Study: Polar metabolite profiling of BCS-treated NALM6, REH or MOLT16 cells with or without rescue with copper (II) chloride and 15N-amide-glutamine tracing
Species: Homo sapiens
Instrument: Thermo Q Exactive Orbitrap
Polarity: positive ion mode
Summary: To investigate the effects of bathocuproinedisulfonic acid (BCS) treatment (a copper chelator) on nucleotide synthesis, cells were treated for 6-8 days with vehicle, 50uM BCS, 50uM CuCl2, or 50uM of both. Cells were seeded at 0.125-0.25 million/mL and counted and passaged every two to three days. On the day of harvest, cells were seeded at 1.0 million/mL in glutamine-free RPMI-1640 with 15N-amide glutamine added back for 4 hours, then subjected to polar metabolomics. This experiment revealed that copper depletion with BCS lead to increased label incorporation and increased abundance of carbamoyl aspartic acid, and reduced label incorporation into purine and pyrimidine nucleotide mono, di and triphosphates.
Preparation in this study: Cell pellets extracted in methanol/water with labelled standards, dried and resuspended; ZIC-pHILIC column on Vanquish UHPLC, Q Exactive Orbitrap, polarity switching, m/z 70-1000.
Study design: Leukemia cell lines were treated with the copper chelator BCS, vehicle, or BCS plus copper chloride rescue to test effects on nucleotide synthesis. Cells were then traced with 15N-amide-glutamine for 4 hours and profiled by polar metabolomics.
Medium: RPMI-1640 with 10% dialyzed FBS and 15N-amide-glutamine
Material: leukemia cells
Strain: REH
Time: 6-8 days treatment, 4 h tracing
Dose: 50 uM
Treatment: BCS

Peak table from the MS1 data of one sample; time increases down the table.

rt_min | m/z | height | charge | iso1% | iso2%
9.01 | 269.106 | 1.2e5 | - | - | -
9.01 | 343.075 | 1.2e5 | - | - | -
9.01 | 174.076 | 1.2e5 | - | - | -
9.03 | 269.099 | 8.2e5 | - | - | -
9.03 | 228.195 | 8.1e5 | - | - | -
9.03 | 280.135 | 6.9e5 | - | - | -
9.03 | 296.130 | 5.1e5 | - | - | -
9.03 | 192.087 | 4.7e5 | - | - | -
9.03 | 228.111 | 4.1e5 | - | - | -
9.03 | 339.106 | 4.1e5 | - | - | -
9.03 | 721.503 | 3.9e5 | - | - | -
9.03 | 139.123 | 3.6e5 | - | - | -
9.03 | 239.149 | 3.4e5 | - | - | -
9.03 | 444.378 | 3.1e5 | - | - | -
9.03 | 461.358 | 2.9e5 | - | - | -
9.03 | 195.123 | 2.9e5 | - | - | -
9.03 | 460.203 | 2.7e5 | - | - | -
9.03 | 361.086 | 2.5e5 | - | - | -
9.03 | 128.144 | 2.4e5 | - | - | -
9.03 | 457.303 | 2.3e5 | - | - | -
9.03 | 309.226 | 2.2e5 | - | - | -
9.03 | 378.149 | 2.0e5 | - | - | -
9.03 | 323.107 | 1.9e5 | - | - | -
9.03 | 175.043 | 1.9e5 | - | - | -
9.03 | 380.166 | 1.7e5 | - | - | -
9.03 | 561.094 | 1.6e5 | - | - | -
9.03 | 680.474 | 1.6e5 | - | - | -
9.03 | 258.079 | 1.6e5 | - | - | -
9.03 | 234.061 | 1.6e5 | - | - | -
9.03 | 207.061 | 1.5e5 | - | - | -
9.03 | 128.082 | 1.5e5 | - | - | -
9.03 | 288.070 | 1.4e5 | - | - | -
9.03 | 473.198 | 1.4e5 | - | - | -
9.03 | 327.007 | 1.4e5 | - | - | -
9.03 | 256.263 | 1.3e5 | - | - | -
9.03 | 261.071 | 1.3e5 | - | - | -
9.03 | 151.087 | 1.3e5 | - | - | -
9.03 | 202.181 | 1.3e5 | - | - | -
9.03 | 267.118 | 1.2e5 | - | - | -
9.03 | 194.118 | 1.2e5 | - | - | -
